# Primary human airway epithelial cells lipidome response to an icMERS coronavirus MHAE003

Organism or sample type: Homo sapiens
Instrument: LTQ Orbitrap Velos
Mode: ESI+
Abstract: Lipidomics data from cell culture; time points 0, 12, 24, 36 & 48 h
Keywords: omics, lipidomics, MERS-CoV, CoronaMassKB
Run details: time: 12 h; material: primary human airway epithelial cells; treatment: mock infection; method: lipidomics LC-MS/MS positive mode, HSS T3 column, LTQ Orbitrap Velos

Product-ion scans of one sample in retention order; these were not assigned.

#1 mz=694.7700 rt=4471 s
381.661 <8> | 676.103 <100> | 677.078 <10>

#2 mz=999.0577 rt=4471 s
661.032 <3> | 714.151 <3> | 747.093 <3> | 858.258 <3> | 886.312 <2> | 898.306 <2> | 899.451 <2> | 938.318 <3> | 940.277 <5> | 942.332 <6> | 943.312 <3> | 944.351 <7> | 956.446 <2> | 958.449 <3> | 964.291 <15> | 965.386 <3> | 968.385 <2> | 972.420 <5> | 979.538 <3> | 981.643 <8> | 982.423 <100> | 983.792 <5>

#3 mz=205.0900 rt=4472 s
83.056 <23> | 105.120 <9> | 132.975 <3> | 136.139 <3> | 138.125 <34> | 145.184 <12> | 149.143 <100> | 167.934 <5> | 169.141 <13> | 169.865 <9> | 187.238 <70> | 190.240 <4>

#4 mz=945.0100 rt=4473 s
566.859 <11> | 604.975 <16> | 607.014 <5> | 623.031 <13> | 651.128 <5> | 661.039 <16> | 831.292 <10> | 832.191 <10> | 885.139 <6> | 886.267 <4> | 887.352 <9> | 889.225 <5> | 892.308 <4> | 897.337 <4> | 898.224 <4> | 899.332 <7> | 909.290 <8> | 910.271 <39> | 915.373 <5> | 926.346 <34> | 927.290 <77> | 928.303 <100>

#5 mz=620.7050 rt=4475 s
620.300 <15> | 620.972 <100>

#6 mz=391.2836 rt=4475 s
71.090 <10> | 113.132 <30> | 149.076 <98> | 167.056 <22> | 195.220 <1> | 261.292 <16> | 261.980 <1> | 279.202 <100> | 279.988 <3> | 306.297 <2> | 307.307 <3> | 331.344 <2> | 333.308 <3> | 355.213 <2> | 372.765 <2>

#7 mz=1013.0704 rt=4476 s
95.086 <20> | 300.742 <18> | 418.086 <19> | 464.752 <21> | 511.294 <28> | 657.841 <22> | 949.812 <19> | 956.929 <100> | 971.410 <21> | 995.052 <75>

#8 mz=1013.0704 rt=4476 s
717.228 <3> | 718.055 <3> | 729.183 <2> | 745.116 <3> | 871.679 <4> | 873.206 <3> | 939.294 <4> | 952.473 <6> | 953.345 <4> | 955.316 <7> | 956.402 <4> | 957.308 <28> | 966.534 <3> | 967.295 <4> | 969.496 <4> | 977.424 <5> | 978.460 <12> | 980.301 <3> | 981.444 <8> | 985.417 <4> | 995.317 <100> | 996.327 <20>

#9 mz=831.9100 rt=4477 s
184.234 <9> | 299.369 <8> | 300.372 <10> | 340.664 <8> | 355.167 <26> | 356.402 <11> | 551.781 <9> | 579.696 <14> | 595.784 <11> | 771.858 <17> | 774.039 <10> | 783.960 <6> | 790.085 <8> | 796.155 <13> | 797.203 <18> | 798.182 <10> | 802.334 <7> | 813.348 <34> | 814.136 <100> | 815.094 <88>

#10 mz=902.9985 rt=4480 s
547.795 <15> | 575.840 <10> | 589.852 <9> | 590.856 <13> | 594.895 <19> | 603.813 <43> | 650.964 <14> | 666.033 <24> | 666.999 <58> | 843.011 <7> | 845.311 <12> | 867.356 <7> | 871.126 <6> | 884.294 <46> | 885.269 <100> | 886.229 <93>

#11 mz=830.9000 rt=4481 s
308.384 <5> | 550.861 <4> | 594.880 <8> | 689.826 <4> | 770.886 <10> | 772.820 <7> | 787.190 <5> | 795.060 <7> | 796.135 <6> | 802.331 <8> | 803.161 <5> | 813.102 <100> | 814.084 <65>

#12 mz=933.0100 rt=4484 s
201.230 <3> | 259.294 <2> | 300.375 <2> | 575.925 <3> | 576.911 <5> | 577.876 <2> | 595.854 <1> | 607.888 <1> | 631.940 <1> | 632.994 <3> | 633.875 <2> | 675.853 <1> | 858.084 <1> | 870.342 <1> | 873.475 <2> | 880.278 <2> | 898.247 <6> | 914.472 <7> | 915.296 <13> | 916.253 <100> | 917.339 <2>

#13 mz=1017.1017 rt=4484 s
91.978 <16> | 105.055 <17> | 182.958 <16> | 189.091 <23> | 217.122 <100> | 218.128 <24> | 219.822 <16> | 312.061 <17> | 350.382 <18> | 385.047 <19> | 500.934 <17> | 518.393 <17> | 606.662 <24> | 685.940 <17> | 720.939 <16> | 755.462 <19> | 924.444 <21> | 999.108 <29>

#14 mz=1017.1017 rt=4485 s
606.967 <22> | 649.972 <3> | 692.376 <3> | 708.888 <3> | 718.055 <6> | 939.422 <4> | 941.728 <5> | 954.463 <5> | 957.369 <6> | 960.259 <4> | 961.405 <10> | 962.306 <19> | 964.385 <10> | 971.555 <4> | 981.357 <13> | 982.388 <23> | 983.414 <6> | 985.279 <4> | 998.493 <14> | 999.418 <100> | 1000.380 <43> | 1001.159 <3>

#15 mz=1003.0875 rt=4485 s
116.983 <5> | 147.172 <4> | 154.093 <5> | 184.073 <9> | 184.206 <4> | 185.178 <4> | 196.927 <5> | 203.143 <15> | 367.397 <5> | 380.353 <5> | 416.213 <4> | 447.475 <4> | 496.183 <6> | 561.990 <4> | 666.201 <5> | 726.508 <5> | 836.619 <4> | 954.158 <6> | 985.094 <11> | 996.542 <5> | 1003.080 <100>

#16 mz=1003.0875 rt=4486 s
634.860 <3> | 677.987 <6> | 679.026 <9> | 734.984 <3> | 873.290 <4> | 891.122 <4> | 905.724 <5> | 915.120 <3> | 919.273 <5> | 933.345 <4> | 940.434 <4> | 943.300 <8> | 945.034 <10> | 947.256 <23> | 950.305 <7> | 961.240 <8> | 967.555 <10> | 968.328 <48> | 971.278 <4> | 972.615 <5> | 985.328 <100> | 986.373 <36>

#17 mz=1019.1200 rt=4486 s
106.924 <48> | 112.069 <28> | 128.171 <35> | 163.083 <32> | 244.046 <33> | 269.801 <38> | 365.426 <36> | 467.533 <36> | 482.718 <41> | 529.276 <34> | 607.689 <33> | 753.070 <35> | 962.844 <100> | 963.849 <42> | 1001.031 <55>

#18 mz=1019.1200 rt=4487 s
514.656 <1> | 607.969 <3> | 621.016 <3> | 663.238 <1> | 718.028 <2> | 922.462 <3> | 942.361 <2> | 945.422 <1> | 956.521 <2> | 959.038 <3> | 962.328 <2> | 963.350 <6> | 964.254 <13> | 965.310 <1> | 970.366 <4> | 983.404 <6> | 984.373 <6> | 1000.528 <7> | 1001.393 <100> | 1002.270 <6> | 1002.968 <2> | 1010.192 <3>

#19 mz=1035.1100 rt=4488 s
664.966 <25> | 665.941 <37> | 867.248 <8> | 909.212 <5> | 923.257 <7> | 928.419 <6> | 952.561 <7> | 965.419 <6> | 970.396 <7> | 975.232 <11> | 976.444 <7> | 977.289 <11> | 979.099 <66> | 989.341 <7> | 991.285 <7> | 999.384 <10> | 1000.439 <7> | 1001.468 <16> | 1002.295 <14> | 1016.454 <10> | 1017.344 <100> | 1018.152 <20>

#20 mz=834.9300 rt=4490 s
268.300 <2> | 269.303 <1> | 272.295 <8> | 273.298 <5> | 282.316 <2> | 283.319 <2> | 296.331 <5> | 297.335 <4> | 300.326 <19> | 301.329 <15> | 302.333 <2> | 324.362 <1> | 328.357 <6> | 329.360 <5> | 352.393 <2> | 353.397 <2> | 356.388 <6> | 357.392 <6> | 358.395 <2> | 815.912 <3> | 816.917 <5> | 834.929 <100>

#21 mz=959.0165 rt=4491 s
623.008 <3> | 659.151 <1> | 845.223 <1> | 846.204 <1> | 866.246 <1> | 885.339 <4> | 898.557 <1> | 899.399 <2> | 901.326 <1> | 906.266 <11> | 913.521 <1> | 922.214 <2> | 923.348 <9> | 924.295 <99> | 925.184 <2> | 926.400 <1> | 927.375 <1> | 929.466 <2> | 940.322 <19> | 941.331 <34> | 942.304 <100> | 943.384 <2>

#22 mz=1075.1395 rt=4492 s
709.950 <7> | 718.201 <11> | 719.040 <13> | 720.085 <8> | 737.941 <23> | 794.208 <17> | 805.185 <6> | 818.264 <8> | 982.340 <7> | 998.228 <42> | 1005.418 <12> | 1012.447 <22> | 1016.007 <11> | 1019.272 <58> | 1022.473 <12> | 1028.154 <86> | 1039.455 <15> | 1040.551 <43> | 1047.640 <6> | 1056.644 <32> | 1057.475 <100> | 1058.376 <30>

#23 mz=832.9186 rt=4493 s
254.284 <2> | 268.300 <5> | 272.295 <21> | 273.298 <6> | 282.316 <6> | 283.320 <2> | 296.331 <11> | 297.335 <3> | 300.326 <53> | 301.329 <17> | 310.347 <2> | 324.362 <5> | 328.357 <18> | 329.361 <7> | 338.377 <2> | 352.393 <4> | 353.397 <2> | 356.389 <19> | 357.392 <8> | 814.910 <4> | 815.912 <10> | 832.922 <100>

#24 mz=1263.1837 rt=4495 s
327.249 <5> | 464.782 <5> | 680.000 <5> | 700.977 <4> | 1009.946 <5> | 1011.723 <5> | 1091.555 <5> | 1176.745 <9> | 1190.475 <6> | 1191.565 <5> | 1203.672 <6> | 1204.614 <32> | 1205.537 <8> | 1206.766 <11> | 1208.643 <13> | 1219.582 <6> | 1227.563 <5> | 1228.793 <9> | 1234.136 <6> | 1245.595 <29> | 1246.749 <69> | 1247.545 <100>

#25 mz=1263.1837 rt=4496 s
619.925 <4> | 750.123 <7> | 818.187 <4> | 822.019 <4> | 867.030 <5> | 895.078 <4> | 1090.342 <8> | 1164.129 <6> | 1177.458 <4> | 1178.535 <4> | 1189.733 <4> | 1203.654 <16> | 1204.614 <10> | 1205.707 <10> | 1206.659 <7> | 1207.604 <5> | 1216.796 <5> | 1220.699 <5> | 1233.235 <4> | 1244.747 <30> | 1245.608 <59> | 1246.592 <100>

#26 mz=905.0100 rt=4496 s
296.331 <5> | 297.335 <3> | 352.393 <9> | 353.397 <6> | 576.641 <2> | 577.647 <5> | 590.659 <28> | 591.663 <63> | 592.666 <12> | 594.656 <3> | 595.659 <7> | 596.661 <2> | 619.693 <4> | 633.713 <3> | 646.720 <12> | 647.726 <33> | 648.728 <8> | 651.718 <3> | 806.839 <2> | 885.990 <40> | 886.994 <15> | 905.011 <100>

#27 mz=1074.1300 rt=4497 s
579.835 <5> | 717.026 <10> | 718.059 <20> | 719.007 <11> | 775.055 <9> | 801.127 <6> | 817.196 <16> | 822.151 <12> | 845.852 <5> | 1001.215 <5> | 1003.153 <5> | 1010.840 <6> | 1011.490 <40> | 1014.749 <11> | 1016.424 <5> | 1018.316 <49> | 1019.293 <8> | 1038.581 <11> | 1039.505 <13> | 1055.489 <24> | 1056.373 <100> | 1057.486 <46>

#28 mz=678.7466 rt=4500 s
273.127 <39> | 301.761 <6> | 366.719 <10> | 506.845 <7> | 548.956 <12> | 590.901 <14> | 634.989 <21> | 649.053 <5> | 660.202 <8> | 661.016 <100> | 661.889 <72>

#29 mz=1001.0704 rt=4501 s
538.809 <5> | 539.912 <5> | 677.075 <3> | 703.134 <2> | 792.138 <3> | 890.166 <6> | 918.269 <2> | 928.391 <12> | 929.120 <2> | 942.380 <3> | 946.373 <10> | 948.751 <2> | 949.408 <7> | 955.410 <5> | 960.392 <2> | 965.621 <2> | 967.295 <100> | 972.402 <3> | 983.447 <7> | 984.420 <41> | 985.453 <24> | 986.225 <2>

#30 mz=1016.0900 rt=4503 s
101.980 <23> | 102.903 <21> | 148.148 <21> | 217.122 <100> | 250.182 <22> | 302.891 <24> | 519.303 <24> | 553.261 <26> | 592.432 <22> | 695.797 <26> | 928.731 <26> | 998.071 <44>
